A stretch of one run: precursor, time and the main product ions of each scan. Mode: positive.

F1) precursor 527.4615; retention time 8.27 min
intense [>20%] | 155.1296 161.1301 185.1301 187.0381 205.1987 215.1878 243.2276 252.0930 255.1998 273.1368 273.1648 275.1678 289.1753 509.5023 525.2908 525.4100
moderate [5-20%] | 142.1309 219.2175 256.1585 277.1760 313.2886 353.2358 363.2625 368.3475 385.8237 424.2982 426.4268 469.2332

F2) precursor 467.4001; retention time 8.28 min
intense [>20%] | 50.9425 129.9876 135.0452 138.0941 179.1492 231.0953 245.0390 245.1479 265.9496 283.2141 335.1779 374.7988 387.7635 426.9115 453.3795 458.4663 459.0462 464.3353 464.4039 465.3545 465.3943

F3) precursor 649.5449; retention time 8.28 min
intense [>20%] | 211.0938 233.1177 335.2289 391.2086 391.2476 517.3801 646.4691 647.4639
moderate [5-20%] | 91.0560 97.0648 109.0995 112.9987 215.8534 271.1767 307.1804 338.2285 347.2206 357.2161 383.3297 392.2089 392.2431 394.2488 467.3225 476.3656 489.3591 578.4488 629.4348 631.4201

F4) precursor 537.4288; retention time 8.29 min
intense [>20%] | 497.2748 535.3935
moderate [5-20%] | 127.9270 133.0950 149.0942 160.0901 161.0958 235.1396 265.1397 278.2101 285.1525 340.2101 370.2088 441.2143 450.2726 450.4419 461.1616 463.2950 464.8672 467.3874 469.3240 477.3798 482.7258 493.3707 503.0769 503.3362 517.3746 533.4141

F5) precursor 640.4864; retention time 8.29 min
intense [>20%] | 183.1156 209.0835 219.0631 251.2414 284.2326 317.1751 405.2209 517.7999 537.3952 573.4196 574.4274 575.3945 575.4227 591.4540 609.4022 614.4172 614.7426 624.4244 625.3889 626.4634 628.1419 636.2970 637.4603 637.4962 637.8935 638.4194 638.4634 638.9080

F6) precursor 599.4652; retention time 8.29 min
intense [>20%] | 317.1723 318.1748
moderate [5-20%] | 315.1561 319.1797 345.2013 347.2172 596.3970 596.4612 597.4252
faint [<5%] | 117.0688 118.9973 123.0774 136.0153 163.0485 163.1236 167.1059 193.0830 233.1145 259.1480 317.1275 318.0066 321.1764 327.1843 343.1962 443.3040 537.4726 551.4109 560.8603

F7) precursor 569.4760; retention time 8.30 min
intense [>20%] | 119.0863 158.9654 199.1615 202.1566 253.1330 255.1629 313.1980 315.1595 317.1717 370.0137 393.3146 429.3518 455.3891 551.3502 566.4075 567.4125 567.8898
moderate [5-20%] | 128.1137 147.0398 151.0772 159.1706 186.1337 194.1511 202.0944 226.9563 286.0055 312.1986 567.4526

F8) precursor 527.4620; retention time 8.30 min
intense [>20%] | 91.0504 136.9027 142.9382 142.9548 182.0918 191.0519 196.1067 239.2619 247.1355 283.2645 285.1788 299.3267 302.1649 343.2171 357.1525 361.1963 395.3385 433.4946 452.4023 452.9735 457.3210 458.3255 461.3666 463.3763 468.1663 482.5554 485.0661 525.4141

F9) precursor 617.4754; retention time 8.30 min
intense [>20%] | 168.9400 184.0586 219.1146 240.9616 241.9662 242.9569 273.1532 301.1794 315.2030 321.6612 333.1666 334.1679 335.1833 361.2008 409.1574 410.1475 547.4442 577.3289 614.7450 615.0651 615.3357 615.4266 615.9352
moderate [5-20%] | 168.0907 179.0748 236.9850 309.0234 572.7343

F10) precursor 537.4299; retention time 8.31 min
intense [>20%] | 535.3981
moderate [5-20%] | 120.8548 144.0911 179.0640 179.1731 192.1390 203.1416 227.1971 279.1616 283.2878 291.9990 319.1764 323.2286 382.9309 403.2416 419.2342 471.3311 471.3946 472.3519 482.0092 497.2813 508.2777 515.4492 517.3471 534.4706 534.5074 535.2524 535.3168

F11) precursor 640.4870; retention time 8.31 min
intense [>20%] | 107.0112 211.0943 257.2019 317.1701 336.2127 395.3619 401.2365 411.3670 530.6250 537.3950 575.4254 592.4067 627.8908 628.1648 637.4414 637.5602 637.6522 638.4366 638.4521 638.7451 638.9140

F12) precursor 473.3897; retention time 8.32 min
intense [>20%] | 231.2072 241.0491 287.2645 324.3629 380.2428 403.1493 446.2016 457.3174 467.3054 471.3442
moderate [5-20%] | 151.9657 232.1637 258.2714 261.1171 264.1560 314.1692 363.2132 403.3574 413.3916 417.2984 449.3281

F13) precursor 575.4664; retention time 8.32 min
intense [>20%] | 317.1747 319.1881 320.1895 573.4140
moderate [5-20%] | 60.9737 147.1844 158.1010 180.1460 267.1281 271.1614 286.2509 289.1519 301.1648 313.1689 318.1848 417.2659 427.3019 472.3441 498.0851 507.3790 507.4263 514.8082 517.0215 538.1409 552.0411 559.3885 572.4478 572.8856

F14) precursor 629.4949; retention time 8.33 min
intense [>20%] | 164.9241 173.1548 214.1547 226.9514 237.1043 247.1040 277.1890 289.2328 319.2022 345.2037 347.2195 348.1837 373.1902 375.2101 429.2748 457.3207 501.9047 545.3614 561.3989 591.8309 616.9184 617.1456 625.4764 626.4097 626.4582 627.4656 627.6038
moderate [5-20%] | 411.3628

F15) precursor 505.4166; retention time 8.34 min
intense [>20%] | 184.8981 188.1408 193.0770 201.0070 233.0488 235.0198 243.1217 245.0697 252.8793 261.1198 262.1813 263.1675 283.1467 340.1249 340.1873 344.8723 345.1752 359.3158 363.9672 371.1651 383.3195 387.4418 414.9044 458.2654 461.2502 499.4921 502.4074 503.3789

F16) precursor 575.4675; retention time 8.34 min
intense [>20%] | 317.1732 319.1891 320.1922 573.4141
moderate [5-20%] | 133.0947 134.1798 153.9847 170.0995 191.0267 194.1174 223.2425 291.1172 292.1602 293.1636 304.9774 354.3236 384.3457 405.3481 409.1484 421.3452 421.9047 443.3532 472.2093 486.8359 489.3533 505.3695 559.4035 572.4457

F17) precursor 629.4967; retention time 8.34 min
intense [>20%] | 86.0764 117.0993 173.1526 185.1361 214.1612 226.9502 231.1938 299.1589 345.2035 347.2206 369.2805 427.2848 429.2913 484.2769 523.3475 561.4099 571.5051 582.3954 601.4268 624.9249 626.4304 627.4660 627.6122 627.6620 627.9399
moderate [5-20%] | 205.1443 329.1540 626.4895

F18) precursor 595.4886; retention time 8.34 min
intense [>20%] | 117.0635 117.9840 133.0993 140.0850 177.0544 184.8900 201.1592 213.1183 237.2172 255.1483 255.1544 273.1628 274.7376 313.1332 313.1964 313.2010 314.2105 317.1691 333.1925 341.2126 357.2226 457.3207 540.0977 592.3524 592.4242 592.4653 593.4224 593.4329

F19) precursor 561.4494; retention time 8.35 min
intense [>20%] | 305.1715 305.2086 527.2887 559.3896
moderate [5-20%] | 94.0266 107.0830 119.0881 125.8993 135.0842 146.1003 209.1281 215.1320 223.1391 249.1083 250.1671 251.1551 273.1575 277.1397 277.1821 291.1598 306.1789 310.3104 333.1635 433.3233 462.3142 535.9602 559.4733 559.9174

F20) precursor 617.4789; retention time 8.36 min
intense [>20%] | 331.1532 333.1662 334.1704 615.4331
moderate [5-20%] | 133.0971 159.1201 179.0692 195.0940 197.0822 221.1234 240.9577 243.1375 253.1863 267.0888 301.1765 315.1570 331.8185 335.1773 341.3218 347.2236 347.9817 361.2010 459.4202 509.3224 527.3913 528.4002 590.2010 615.0652

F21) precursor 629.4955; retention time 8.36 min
intense [>20%] | 115.1107 127.0735 160.1326 173.1547 177.1160 185.1333 214.1571 226.9480 231.1944 243.1698 285.2589 311.2200 333.1783 345.2091 347.2139 375.4570 429.2789 441.1789 480.1027 504.2950 545.3701 563.4808 567.3298 581.4461 623.9713 626.4278 627.4791 627.9000

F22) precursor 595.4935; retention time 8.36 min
intense [>20%] | 113.0704 145.0977 151.1161 158.9596 184.8807 197.1129 207.1172 227.1429 239.1201 260.2407 313.1898 315.1551 331.2392 339.3115 343.2250 396.3783 425.3594 440.3523 443.3452 450.3567 457.3285 469.3964 532.4767 541.1893 575.5679 591.6174 592.4368 593.4236

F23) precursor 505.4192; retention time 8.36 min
intense [>20%] | 126.1494 134.8926 153.9774 159.8484 182.0592 228.1991 235.1636 242.2142 243.0599 257.8718 263.0967 263.1613 297.2586 307.1869 381.1969 383.9235 391.2325 403.1414 405.7929 440.1729 445.2062 445.3782 461.3274 463.3456 480.6519 502.8536 503.3997 503.8619

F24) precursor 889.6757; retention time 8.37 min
intense [>20%] | 347.1327 403.2415 463.2728 545.4398 604.3536 615.4567 629.4025 633.4365 696.4748 729.5161 744.5728 764.2243 803.8723 828.1732 848.5671 866.2531 885.5958 885.6051 885.6701 885.7677 886.6006 886.6532 887.0620 887.6447
moderate [5-20%] | 136.0800 332.1917 579.3477 868.5292

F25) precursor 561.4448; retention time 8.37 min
intense [>20%] | 140.9596 163.1132 173.1005 195.0968 223.1268 250.1453 277.1410 279.1569 295.7349 301.9881 305.1703 319.2294 321.1865 369.3516 477.3877 545.3933 559.3972 559.4321 559.8707
moderate [5-20%] | 125.0640 178.0912 241.1879 303.1704 306.1755 319.1797 335.1995 502.3855 550.7564

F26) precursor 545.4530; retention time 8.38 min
intense [>20%] | 261.1458 262.1498 291.1920
moderate [5-20%] | 95.0476 106.0608 121.0975 134.9943 151.0770 159.1202 161.0651 163.1145 210.1044 215.1030 216.1777 217.0821 235.1316 239.1243 263.1614 287.1665 292.1450 312.2720 335.2215 348.0819 366.9937 392.3269 484.1418 542.0272 543.3953

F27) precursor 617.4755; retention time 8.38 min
intense [>20%] | 138.0989 331.1530 333.1662 334.1683 335.1862 528.4099 615.4209
moderate [5-20%] | 125.0574 147.1216 163.1412 177.0499 188.2365 195.0966 210.1101 213.2289 233.0886 261.1461 262.2718 268.7196 307.1905 307.2637 333.2101 334.1155 347.1958 355.3579 486.3671 487.4641 615.0870

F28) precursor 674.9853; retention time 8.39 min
intense [>20%] | 417.2248 640.4459 640.9501 641.4488 671.4962 672.5075 673.4659
moderate [5-20%] | 200.9498 235.1302 261.1139 267.1149 317.1728 347.2303 361.2317 365.1332 391.2488 391.3002 393.2546 401.9438 415.1965 419.2356 639.4491 641.1261 641.9539 673.1074
faint [<5%] | 257.1986 529.3474 647.4204

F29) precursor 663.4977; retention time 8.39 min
intense [>20%] | 233.0767 405.2275 661.4634
moderate [5-20%] | 155.0809 173.2261 179.1065 203.0536 210.9931 226.9572 242.2453 288.7694 307.1417 317.1792 335.2287 375.1682 377.1913 390.2342 457.3212 479.2971 498.7952 505.3796 544.8643 547.3774 603.4052 611.7084 643.6812 661.9274

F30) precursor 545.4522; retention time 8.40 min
intense [>20%] | 261.1474
moderate [5-20%] | 262.1487
faint [<5%] | 137.1328 163.1165 231.0737 263.1495 543.3882

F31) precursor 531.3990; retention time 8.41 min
intense [>20%] | 158.1032 168.1392 183.0989 196.8978 205.1072 213.1793 226.9510 247.0942 253.1450 263.1707 274.0261 275.1758 277.1755 295.2526 306.1349 322.2242 327.3741 367.1037 375.2987 377.3085 423.1349 429.3342 461.3599 473.3464 485.3846 515.4120 528.3544 529.4382

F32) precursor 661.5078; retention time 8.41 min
intense [>20%] | 109.1019 319.1811 361.2326 377.1873 377.2205 403.2390 405.2249 486.3649 489.3538 490.3630 658.4772 659.4774
moderate [5-20%] | 228.0818 233.0754 261.1487 274.1907 317.1765 331.2244 362.8943 405.3080 406.2256 467.3731 473.3680 505.3904 595.4310 637.3843 646.0740 658.9866

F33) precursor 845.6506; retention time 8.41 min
intense [>20%] | 333.1635 531.3692 560.4068 561.3393 779.5507 807.5574 842.5584 843.5935 844.0743
moderate [5-20%] | 158.9679 189.0502 218.0820 226.1069 317.1717 397.9513 422.3050 468.3062 491.3171 517.3107 548.3691 587.3635 665.4548 718.8021 729.4939 734.5082 756.1694 784.8328 822.8475

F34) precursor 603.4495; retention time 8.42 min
intense [>20%] | 317.1746 318.1827 600.1068 601.4384
moderate [5-20%] | 115.9794 158.9731 263.1868 265.9665 292.1888 315.1671 321.1774 331.1810 345.2041 348.2262 349.2734 432.3391 471.3497 490.4095 515.3443 534.4052 562.4281 563.2490 599.9070 600.0667 600.4123 600.7327 600.9742 601.9056

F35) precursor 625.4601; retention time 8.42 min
intense [>20%] | 85.1123 89.9623 123.0748 158.9609 173.1683 203.1723 217.2019 229.1522 231.1962 243.1767 275.2157 313.7845 328.3102 343.1848 369.2596 373.2367 429.2927 432.0910 434.3468 452.2451 462.2842 529.4474 602.4190 606.3976 622.4601 623.4730 623.8925

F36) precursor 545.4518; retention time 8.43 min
intense [>20%] | 261.1473
moderate [5-20%] | 119.0859 145.0987 262.1479 290.1782
faint [<5%] | 82.9251 93.0784 95.0473 107.0851 119.1446 123.1234 130.9879 139.1100 143.0877 146.1126 169.9750 179.1422 205.0809 289.2256 305.0540 479.3728 480.3727 515.7328 543.4089

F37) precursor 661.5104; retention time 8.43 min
intense [>20%] | 175.1655 205.0499 206.0882 233.0832 261.1071 264.1330 266.1179 313.1509 317.1735 319.1859 361.2313 363.2051 375.1255 377.2292 394.3576 403.2539 461.8441 489.3557 505.3805 506.4092 519.8551 547.3872 562.4142 607.4168 658.4861 659.4641 659.5091 659.5502

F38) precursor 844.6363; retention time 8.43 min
intense [>20%] | 95.0882 145.1383 383.2534 401.9307 510.3593 561.3079 645.4575 710.7798 712.9658 745.1641 785.8530 794.5118 796.0764 800.5151 803.6915 807.0098 814.5519 816.0561 816.5510 818.1769 832.7688 839.8192 840.8835 841.2160 841.5588 841.8879 842.5699 843.0748

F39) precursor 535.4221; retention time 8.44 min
intense [>20%] | 129.9862 153.0534 158.9671 182.8919 210.9727 247.2444 249.1021 249.1546 265.2103 265.9633 273.0724 277.1767 277.2220 279.1456 305.1721 344.9500 359.8400 375.2873 377.2932 407.7539 459.2622 466.2907 488.3070 495.3410 501.8194 525.5883 533.3715 533.4104

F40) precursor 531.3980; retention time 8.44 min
intense [>20%] | 74.9401 114.0855 133.0993 147.1721 159.9615 166.1315 191.0625 195.1439 222.2276 226.1070 226.9481 228.1900 231.1040 245.1116 251.1242 251.1494 277.1854 278.1465 285.7494 329.1757 399.1941 413.1969 443.6842 449.2347 450.7364 461.3256 470.3230 529.4155

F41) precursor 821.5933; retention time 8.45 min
intense [>20%] | 107.9690 189.0916 209.0883 327.1986 385.2499 451.2453 457.3065 495.2918 563.4391 564.3710 567.3378 709.4168 711.4366 740.4232 751.5623 761.5725 800.2072 800.8961 803.5408 817.5389 817.6020 818.0648 818.2018 818.5610 818.8248 819.2001 819.5477 819.6772

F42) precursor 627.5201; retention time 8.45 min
intense [>20%] | 111.0833 211.0944 236.2539 303.2027 312.1880 313.2065 319.1233 329.1855 331.2252 342.7971 343.1759 344.2161 344.9138 345.1243 345.2064 372.2417 449.5475 543.3434 543.3897 550.7665 563.4297 571.3876 594.4367 624.3895 624.4664 624.6554 625.4417 625.9223

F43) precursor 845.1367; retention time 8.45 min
intense [>20%] | 841.5847 842.5859 843.5914
moderate [5-20%] | 158.9662 226.9531 271.9011 305.2018 374.3448 547.3726 561.3265 580.6177 589.4196 593.2951 647.4764 676.4951 690.1819 703.2411 786.2057 809.0067 813.9974 816.0078 819.5101 824.2222 828.7640 837.6496 842.1390 843.1625 843.2847

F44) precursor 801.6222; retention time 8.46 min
intense [>20%] | 128.9298 158.9668 289.1430 290.1501 359.2218 361.2378 411.3605 463.3377 503.2990 505.0775 515.2592 518.2869 518.4923 519.2890 545.3134 561.4194 630.4214 713.5248 737.5022 785.5034 788.8118 798.2012 798.4933 798.5859 798.8456 799.2287 799.5491 800.0352

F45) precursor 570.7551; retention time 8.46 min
intense [>20%] | 123.0443 176.0777 183.1155 226.9619 227.9592 228.9546 230.9292 261.1475 262.1472 287.1264 289.1394 296.9917 301.1615 315.1566 317.2043 318.1790 319.1837 367.1656 368.1188 418.3391 431.7821 504.3136 529.4222 546.0259 568.3719 568.4193 568.4667 568.6007

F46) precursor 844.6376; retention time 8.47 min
intense [>20%] | 157.1273 226.9550 265.9639 362.9215 469.9290 578.6593 705.4641 717.0612 771.1288 789.1298 798.8741 801.8301 807.0109 807.9874 808.0516 818.5157 818.7869 819.5552 820.2062 824.0074 826.2694 830.1553 840.9388 841.5810 842.0059 842.2292 842.5562 842.5834

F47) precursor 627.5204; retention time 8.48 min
intense [>20%] | 141.1133 193.1243 211.1059 259.1601 267.1183 270.1920 275.2327 311.2949 313.2057 315.1696 345.2024 346.2092 347.2210 352.7950 371.2428 375.2108 403.2576 411.3684 428.2973 459.3439 512.8564 561.3953 573.4379 581.4419 602.4387 623.8958 624.4626 625.4556

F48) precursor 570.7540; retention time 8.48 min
intense [>20%] | 226.9514 261.1465 262.1482 315.1591 316.1577 317.1730 505.4016 567.4530 568.3892 568.4568
moderate [5-20%] | 121.0298 137.0981 165.1668 176.1489 196.2405 219.2116 241.2777 261.8953 277.2157 287.1701 317.2254 417.3296 485.3796 525.2699 530.3868 564.3739 566.8852

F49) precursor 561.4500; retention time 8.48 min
intense [>20%] | 177.1956 219.1068 221.1502 249.1060 272.1633 273.1444 276.1298 278.1801 279.1540 282.2912 290.7838 291.8971 315.1639 315.6831 322.2069 389.2530 392.4728 400.2164 420.2405 423.3321 478.2140 493.3666 503.6972 513.3879 545.3965 559.2963 559.3914 559.4399

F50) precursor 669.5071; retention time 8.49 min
intense [>20%] | 129.9864 208.9473 226.9470 244.0719 361.2388 391.2484 415.2095 417.2231 517.3839 520.8674 561.4039 569.0557 620.6630 640.4969 648.7701 649.4197 653.6953 653.9326 665.4982 666.4814 666.5615 666.6673 666.7627 667.0986 667.4467 667.5032 667.7648 667.9550

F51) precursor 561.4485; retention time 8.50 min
intense [>20%] | 107.0891 140.0496 153.9846 154.0882 155.0648 164.1101 207.0883 215.0997 249.1315 250.2581 263.1512 275.1285 277.1425 279.1565 280.1862 287.1964 289.1137 291.2240 382.1793 391.2752 398.4789 505.3531 514.0312 518.4108 525.3643 544.1579 559.3942 559.4641

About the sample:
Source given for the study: LapTop
Acquired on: maXis
Study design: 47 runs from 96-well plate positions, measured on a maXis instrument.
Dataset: LapTop v2
Accession: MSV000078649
